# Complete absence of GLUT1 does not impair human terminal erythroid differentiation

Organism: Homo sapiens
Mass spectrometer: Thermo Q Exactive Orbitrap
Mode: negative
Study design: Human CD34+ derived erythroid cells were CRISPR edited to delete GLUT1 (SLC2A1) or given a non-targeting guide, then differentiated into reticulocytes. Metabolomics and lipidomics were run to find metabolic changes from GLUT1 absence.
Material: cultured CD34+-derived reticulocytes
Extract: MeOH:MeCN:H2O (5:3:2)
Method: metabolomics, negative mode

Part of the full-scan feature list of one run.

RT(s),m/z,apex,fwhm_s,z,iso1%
43,316.948,1.2e5,7,-,-
43,248.960,3.6e5,7,1,5
43,180.972,3.4e5,8,1,4
43,278.950,1.2e5,7,-,-
44,264.934,1.1e5,8,1,5
44,332.922,7.4e4,7,-,-
45,128.958,1.9e5,15,-,-
49,84.989,9.2e4,17,-,-
84,137.023,8.6e4,6,1,8
95,134.893,1.3e5,25,-,-
101,359.125,1.1e5,2,1,20
101,245.093,5.8e6,2,-,-
101,313.080,2.6e5,2,-,-
101,203.082,1.7e5,2,1,13
102,134.060,1.2e5,2,-,-
102,178.050,8.4e4,2,-,-
102,187.006,2.5e5,2,1,10
102,371.059,1.9e5,2,-,-
102,307.112,8.0e4,2,1,18
103,353.049,3.1e5,2,-,-
103,168.988,2.2e5,2,-,-
103,192.048,1.2e5,2,-,-
103,214.144,8.7e4,2,-,-
103,167.107,7.7e4,2,-,-
103,208.061,7.6e4,2,-,-
103,212.979,7.3e4,2,-,-
103,221.081,3.2e5,2,-,-
103,245.139,1.0e5,2,-,-
103,547.297,7.6e4,2,-,-
104,171.102,2.4e5,4,1,10
104,115.075,1.8e5,3,1,6
104,635.350,1.6e5,2,1,29
104,591.323,1.1e5,2,1,26
104,188.971,8.6e4,21,-,-
104,173.117,7.9e4,4,1,10
104,679.376,1.3e5,2,-,-
104,723.402,1.3e5,2,-,-
104,172.993,1.2e5,14,1,10
104,158.977,1.1e5,12,1,11
104,767.428,1.0e5,2,-,-
104,174.955,9.7e4,15,-,-
104,185.117,9.1e4,5,1,10
104,313.119,8.8e4,4,1,22
104,115.919,7.6e4,4,-,-
105,329.143,2.1e5,2,-,-
105,327.181,1.3e5,2,1,16
105,241.144,9.1e4,3,1,13
107,83.023,1.1e5,29,1,3
107,299.044,3.4e5,5,-,-
108,121.028,5.1e5,2,1,9
108,129.091,1.8e5,4,1,8
109,239.077,3.1e6,6,1,4
109,285.083,8.4e5,6,-,-
109,242.176,5.9e5,2,1,13
109,275.054,2.6e5,6,1,5
109,240.077,2.3e5,7,1,19
109,540.331,1.2e5,5,1,28
109,307.065,8.0e4,6,1,10
109,299.099,1.4e5,6,1,8
109,221.066,1.1e5,7,-,-
110,421.187,1.0e5,2,-,-
110,165.040,1.6e6,3,1,4
110,149.008,1.8e5,3,-,-
110,166.039,1.6e5,3,-,-
110,211.046,1.6e5,2,-,-
110,225.061,9.5e4,2,-,-
111,127.000,1.9e5,10,1,3
111,223.028,9.8e5,3,1,3
111,144.044,8.5e5,2,1,9
111,112.984,4.5e5,11,1,2
111,89.023,3.4e5,13,1,4
111,241.039,2.4e5,3,-,-
111,157.122,1.7e5,22,1,11
111,224.027,1.4e5,3,1,7
111,197.060,1.1e5,20,1,16
111,237.091,8.6e4,15,-,-
111,102.955,7.7e4,8,-,-
112,136.039,9.6e4,2,-,-
112,146.965,7.9e4,6,-,-
112,277.184,1.7e5,2,1,16
113,265.148,4.6e6,1,1,12
113,297.153,1.1e6,2,1,16
113,138.018,3.4e5,2,1,7
113,151.039,2.0e5,2,-,-
113,339.181,1.9e5,1,1,20
113,333.135,1.4e5,1,-,-
113,247.170,1.0e5,3,1,16
113,114.933,9.5e4,16,-,-
113,249.149,8.9e4,1,-,-
113,350.125,7.8e4,1,-,-
113,307.158,7.5e4,2,-,-
113,221.118,3.1e6,2,1,14
113,289.106,2.1e5,2,-,-
113,291.160,9.5e4,2,-,-
113,237.098,8.4e4,8,-,-
114,291.200,1.4e5,2,1,16
114,313.164,1.0e5,2,-,-
114,379.156,9.3e4,2,-,-
114,209.154,8.4e4,2,-,-
115,309.171,3.2e6,2,1,15
